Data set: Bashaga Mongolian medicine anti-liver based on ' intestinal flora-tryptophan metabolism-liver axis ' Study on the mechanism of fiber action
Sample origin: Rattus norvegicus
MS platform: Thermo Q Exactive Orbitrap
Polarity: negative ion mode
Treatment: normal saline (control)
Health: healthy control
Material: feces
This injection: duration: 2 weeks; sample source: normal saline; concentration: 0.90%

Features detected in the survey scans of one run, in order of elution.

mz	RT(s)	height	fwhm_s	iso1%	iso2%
222.9915	152	1.9e5	10	-	-
282.0845	152	1.8e5	10	-	-
203.0557	152	1.8e5	13	-	-
120.0444	152	1.7e5	10	-	-
266.0787	152	1.7e5	8	-	-
234.0981	152	1.6e5	10	-	-
223.0278	152	1.5e5	13	-	-
332.1463	152	1.3e5	13	-	-
175.0241	152	1.3e5	10	-	-
235.0281	152	1.2e5	13	-	-
346.1619	152	1.1e5	17	-	-
321.0761	152	1.0e5	13	-	-
233.0666	152	9.8e4	13	-	-
340.1514	152	9.7e4	10	-	-
240.0877	152	9.3e4	38	-	-
215.0558	152	9.0e4	27	-	-
308.0449	152	8.7e4	17	-	-
284.1254	152	8.6e4	13	-	-
274.1405	152	8.3e4	25	-	-
231.0984	152	7.9e4	10	-	-
248.0777	152	7.8e4	8	-	-
271.1302	152	7.6e4	34	-	-
289.1043	152	6.9e4	13	-	-
221.0664	152	6.8e4	8	-	-
288.0729	152	6.6e4	19	-	-
231.0509	152	6.6e4	13	-	-
336.0762	152	6.3e4	19	-	-
283.0497	152	6.2e4	19	-	-
112.9981	152	5.9e4	53	-	-
345.1306	152	5.5e4	17	-	-
297.1460	152	5.1e4	17	-	-
601.1628	154	4.8e5	8	-	-
267.0737	154	4.2e5	10	-	-
230.0669	154	4.2e5	13	-	-
108.0443	154	3.7e5	10	-	-
221.0122	154	2.9e5	13	-	-
207.0771	154	2.7e5	8	-	-
275.0234	154	2.7e5	8	-	-
529.1417	154	2.4e5	8	-	-
515.1256	154	2.4e5	10	-	-
205.0713	154	2.3e5	10	-	-
248.0234	154	2.3e5	10	-	-
770.2836	154	2.2e5	8	-	-
216.9441	154	2.1e5	8	-	-
215.1034	154	2.0e5	17	-	-
335.0651	154	1.9e5	13	-	-
306.1196	154	1.9e5	8	-	-
174.0765	154	1.8e5	10	-	-
278.0342	154	1.7e5	13	-	-
214.0718	154	1.7e5	25	-	-
218.0666	154	1.6e5	10	-	-
285.1095	154	1.6e5	15	-	-
194.0817	154	1.6e5	8	-	-
250.0392	154	1.6e5	17	-	-
316.1516	154	1.6e5	17	-	-
249.0979	154	1.5e5	8	-	-
209.0122	154	1.4e5	13	-	-
257.0780	154	1.4e5	15	-	-
275.0787	154	1.4e5	8	-	-
262.0935	154	1.4e5	15	-	-
173.0924	154	1.4e5	13	-	-
244.0826	154	1.3e5	23	-	-
283.0687	154	1.2e5	8	-	-
258.0623	154	1.2e5	10	-	-
265.0390	154	1.1e5	23	-	-
267.0547	154	1.1e5	21	-	-
239.0595	154	1.1e5	10	-	-
210.0881	154	8.9e4	8	-	-
130.0500	154	8.6e4	15	-	-
283.1301	154	8.5e4	15	-	-
293.0340	154	8.5e4	15	-	-
314.1359	154	8.4e4	13	-	-
319.0970	154	8.0e4	8	-	-
281.1145	154	7.5e4	32	-	-
415.1725	154	7.4e4	15	-	-
101.0232	154	7.4e4	16	-	-
199.9414	154	7.2e4	8	-	-
263.0233	154	7.1e4	19	-	-
328.1518	154	6.6e4	21	-	-
315.1201	154	6.5e4	34	-	-
359.1574	154	6.3e4	15	-	-
235.0824	154	6.3e4	13	-	-
244.0465	154	6.1e4	8	-	-
246.0077	154	6.0e4	17	-	-
199.0719	154	5.9e4	13	-	-
267.0990	154	5.8e4	17	-	-
302.0884	154	5.8e4	23	-	-
322.0604	154	5.7e4	13	-	-
214.0354	154	5.5e4	10	-	-
345.1780	154	5.4e4	17	-	-
304.0501	154	5.4e4	23	-	-
393.0979	154	4.8e4	13	-	-
312.1203	154	4.8e4	19	-	-
186.0766	156	4.5e5	13	-	-
273.1095	156	4.4e5	8	-	-
417.0976	156	2.8e5	10	-	-
255.0988	156	2.8e5	13	-	-
277.0865	156	2.4e5	10	-	-
276.0180	156	2.4e5	10	-	-
264.0550	156	2.1e5	10	-	-
